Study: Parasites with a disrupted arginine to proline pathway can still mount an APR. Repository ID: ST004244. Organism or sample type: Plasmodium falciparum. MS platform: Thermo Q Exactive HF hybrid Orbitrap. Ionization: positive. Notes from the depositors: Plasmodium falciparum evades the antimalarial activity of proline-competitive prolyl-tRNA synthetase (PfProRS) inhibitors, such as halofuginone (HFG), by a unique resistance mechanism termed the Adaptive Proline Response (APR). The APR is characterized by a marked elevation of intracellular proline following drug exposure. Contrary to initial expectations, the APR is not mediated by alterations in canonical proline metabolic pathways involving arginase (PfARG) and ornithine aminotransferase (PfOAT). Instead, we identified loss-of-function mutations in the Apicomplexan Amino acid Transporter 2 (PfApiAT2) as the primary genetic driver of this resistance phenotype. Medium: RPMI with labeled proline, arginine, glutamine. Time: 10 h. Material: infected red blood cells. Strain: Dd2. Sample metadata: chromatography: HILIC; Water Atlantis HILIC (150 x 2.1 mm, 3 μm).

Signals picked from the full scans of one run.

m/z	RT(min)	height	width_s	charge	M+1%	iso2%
124.087	0.43	7.3e5	1	-	-	-
161.082	0.44	4.1e5	2	1	12	-
212.074	0.44	1.8e6	1	1	8	7
100.075	0.44	1.7e6	1	1	5	-
198.185	0.44	1.7e6	2	1	13	-
85.040	0.44	1.2e6	1	1	3	7
196.169	0.44	1.1e6	1	1	11	-
94.052	0.44	4.7e5	1	-	-	-
82.052	0.45	3.3e6	1	1	4	25
215.089	0.45	6.3e5	1	-	-	-
81.045	0.45	4.8e5	2	1	6	5
194.154	0.47	9.6e5	3	1	15	-
124.087	0.48	1.3e6	1	-	-	-
141.000	0.48	2.5e6	2	1	7	4
118.065	0.48	1.6e6	1	1	9	-
77.038	0.48	1.1e6	2	1	4	-
215.089	0.48	5.8e5	2	-	-	-
74.095	0.48	4.1e5	2	-	-	-
231.116	0.49	2.1e6	2	1	14	4
100.076	0.49	3.5e6	3	-	-	-
124.087	0.50	4.0e6	2	-	-	-
195.088	0.50	1.1e6	4	-	-	-
169.170	0.51	1.4e6	4	1	11	-
118.123	0.52	1.7e6	2	-	-	-
216.085	0.52	1.2e6	4	-	-	-
116.107	0.54	4.6e5	2	-	-	-
128.143	0.55	3.6e6	4	-	-	-
173.201	0.55	1.5e6	3	1	13	-
146.154	0.55	8.7e5	4	-	-	-
202.236	0.57	1.1e6	1	1	7	-
202.236	0.58	1.1e6	1	1	7	-
118.123	0.58	1.8e6	2	-	-	-
173.201	0.58	1.3e6	1	-	-	-
195.088	0.58	9.2e5	2	-	-	-
171.185	0.59	3.6e6	9	-	-	-
169.170	0.59	1.4e6	2	-	-	-
145.170	0.59	2.1e6	5	-	-	-
195.088	0.59	1.0e6	3	-	-	-
100.076	0.60	2.8e6	2	-	-	-
116.107	0.60	4.3e5	5	-	-	-
158.027	0.60	9.8e5	1	-	-	-
128.143	0.62	3.1e6	2	-	-	-
158.027	0.62	1.0e6	1	-	-	-
324.076	0.62	4.2e5	27	-	-	-
172.189	0.62	4.1e5	14	1	8	-
146.154	0.62	7.8e5	5	1	11	-
128.143	0.64	2.8e6	2	-	-	-
100.076	0.64	2.8e6	3	-	-	-
158.027	0.65	8.9e5	3	-	-	-
141.000	0.65	4.0e5	10	-	-	-
198.185	0.65	3.6e6	2	-	-	-
118.123	0.66	1.6e6	2	-	-	-
173.201	0.66	1.1e6	1	-	-	-
195.088	0.66	1.1e6	2	-	-	-
169.170	0.66	1.2e6	4	-	-	-
158.027	0.68	1.1e6	2	-	-	-
169.170	0.69	8.3e5	2	-	-	-
146.154	0.69	6.6e5	11	-	-	-
118.065	0.69	4.6e5	3	-	-	-
202.236	0.70	6.2e5	2	-	-	-
195.088	0.70	1.2e6	3	-	-	-
158.027	0.71	1.0e6	1	-	-	-
100.076	0.71	2.8e6	5	-	-	-
118.065	0.72	4.8e5	2	-	-	-
100.112	0.73	1.6e6	3	-	-	-
186.222	0.73	1.3e6	1	-	-	-
145.170	0.74	1.5e6	2	-	-	-
118.123	0.75	1.4e6	4	-	-	-
169.170	0.75	7.3e5	6	-	-	-
145.170	0.76	1.4e6	8	-	-	-
118.065	0.76	4.2e5	1	-	-	-
118.123	0.77	1.4e6	12	-	-	-
158.027	0.78	9.2e5	2	-	-	-
118.065	0.78	4.6e5	2	-	-	-
100.076	0.79	2.7e6	3	-	-	-
125.090	0.80	4.8e5	7	-	-	-
128.143	0.81	2.0e6	10	-	-	-
100.076	0.82	2.8e6	2	-	-	-
100.112	0.82	1.6e6	1	-	-	-
158.027	0.83	1.1e6	3	-	-	-
100.076	0.83	2.6e6	1	-	-	-
100.112	0.84	1.4e6	6	-	-	-
195.088	0.85	1.3e6	3	-	-	-
146.154	0.86	5.6e5	3	-	-	-
169.170	0.87	6.6e5	8	-	-	-
125.090	0.88	5.8e5	2	1	4	-
141.000	0.88	4.0e5	2	-	-	-
195.088	0.89	1.3e6	2	-	-	-
158.027	0.89	9.9e5	6	-	-	-
186.221	0.89	1.2e6	7	-	-	-
118.065	0.89	4.3e5	2	-	-	-
103.131	0.91	2.2e6	5	-	-	-
118.065	0.92	4.0e5	1	-	-	-
145.170	0.94	9.6e5	2	-	-	-
100.112	0.94	1.2e6	7	-	-	-
195.088	0.95	1.3e6	4	-	-	-
118.065	0.96	4.4e5	2	-	-	-
173.201	0.96	5.5e5	23	-	-	-
118.123	0.98	8.8e5	2	-	-	-
100.076	0.98	2.8e6	2	-	-	-
158.027	0.99	9.6e5	3	-	-	-
186.222	0.99	9.8e5	2	-	-	-
145.170	1.00	9.1e5	3	-	-	-
146.154	1.00	5.0e5	7	-	-	-
103.131	1.00	1.9e6	1	-	-	-
75.100	1.01	1.2e6	3	-	-	-
100.076	1.01	2.6e6	3	-	-	-
125.090	1.01	7.5e5	4	-	-	-
118.123	1.02	8.5e5	4	-	-	-
158.027	1.03	8.9e5	4	-	-	-
169.170	1.03	5.1e5	4	-	-	-
125.090	1.06	8.1e5	3	-	-	-
195.088	1.07	1.6e6	2	-	-	-
145.170	1.07	8.1e5	5	-	-	-
100.076	1.07	2.7e6	2	-	-	-
128.143	1.07	1.5e6	12	-	-	-
100.112	1.08	1.1e6	3	-	-	-
158.027	1.08	1.0e6	2	-	-	-
169.170	1.09	4.5e5	1	-	-	-
153.077	1.09	4.5e5	10	-	-	-
100.076	1.09	2.8e6	1	-	-	-
195.088	1.09	1.6e6	3	-	-	-
100.076	1.10	2.6e6	2	-	-	-
153.077	1.11	4.6e5	1	-	-	-
186.222	1.11	1.0e6	2	-	-	-
100.112	1.11	9.4e5	3	-	-	-
158.027	1.12	9.5e5	1	-	-	-
250.987	1.12	2.1e6	3	-	-	-
100.076	1.13	2.6e6	2	-	-	-
195.088	1.13	1.6e6	1	-	-	-
269.034	1.13	8.0e5	7	1	4	-
272.969	1.14	7.6e5	6	-	-	-
341.103	1.14	5.8e5	7	1	7	-
324.076	1.14	5.2e5	6	1	8	-
75.100	1.14	8.3e5	1	-	-	-
118.065	1.14	4.8e5	15	-	-	-
158.027	1.15	8.9e5	2	-	-	-
216.085	1.15	5.8e5	9	-	-	-
169.170	1.15	4.3e5	3	-	-	-
100.075	1.15	2.4e6	2	-	-	-
100.112	1.15	9.7e5	7	-	-	-
153.077	1.15	4.3e5	3	-	-	-
250.987	1.15	2.4e6	3	1	2	-
186.221	1.17	1.1e6	4	-	-	-
75.100	1.17	8.1e5	4	-	-	-
186.221	1.19	1.0e6	4	-	-	-
195.088	1.20	1.7e6	7	-	-	-
169.170	1.20	4.0e5	4	-	-	-
158.027	1.20	9.4e5	2	-	-	-
250.987	1.21	1.7e6	3	-	-	-
153.077	1.21	4.5e5	4	-	-	-
100.075	1.21	2.7e6	2	-	-	-
355.063	1.21	2.5e6	10	-	-	-
100.075	1.23	2.9e6	1	-	-	-
356.066	1.24	5.0e5	11	-	-	-
100.075	1.25	2.6e6	1	-	-	-
250.987	1.26	1.4e6	4	-	-	-
197.173	1.26	4.1e5	3	1	7	-
118.065	1.27	4.4e5	3	-	-	-
195.088	1.27	1.8e6	1	-	-	-
186.222	1.27	9.9e5	1	-	-	-
158.027	1.27	9.6e5	1	-	-	-
153.077	1.27	4.9e5	4	-	-	-
100.112	1.28	7.4e5	11	-	-	-
158.027	1.30	1.0e6	2	-	-	-
201.232	1.30	3.1e6	4	-	-	-
195.088	1.30	2.0e6	2	-	-	-
197.173	1.30	4.5e5	4	1	6	-
186.221	1.32	1.0e6	3	-	-	-
100.076	1.32	3.0e6	2	-	-	-
158.027	1.32	8.7e5	4	-	-	-
195.088	1.33	2.0e6	2	-	-	-
196.169	1.33	3.1e6	8	-	-	-
250.987	1.33	1.3e6	4	-	-	-
153.077	1.33	5.8e5	5	-	-	-
103.131	1.36	7.5e5	1	-	-	-
171.185	1.36	1.3e6	1	-	-	-
186.222	1.37	1.2e6	1	-	-	-
197.173	1.37	4.1e5	4	1	7	-
201.232	1.37	2.9e6	11	-	-	-
195.088	1.37	2.1e6	2	-	-	-
158.027	1.38	8.4e5	1	-	-	-
265.003	1.39	2.2e6	2	1	3	-
216.085	1.39	6.7e5	26	-	-	-
118.065	1.39	4.2e5	5	-	-	-
186.222	1.42	1.1e6	7	-	-	-
195.088	1.42	2.2e6	4	-	-	-
100.076	1.43	3.2e6	6	-	-	-
153.077	1.43	6.2e5	5	-	-	-
197.173	1.43	4.4e5	7	-	-	-
125.090	1.43	1.5e6	4	-	-	-
196.170	1.44	3.4e6	15	-	-	-
250.987	1.44	1.2e6	4	-	-	-
100.076	1.46	3.1e6	2	-	-	-
103.131	1.46	6.5e5	2	-	-	-
118.065	1.46	4.6e5	9	-	-	-
100.112	1.46	4.3e5	2	-	-	-
158.027	1.48	9.4e5	2	-	-	-
100.076	1.49	3.0e6	2	1	5	-
250.987	1.50	1.3e6	4	-	-	-
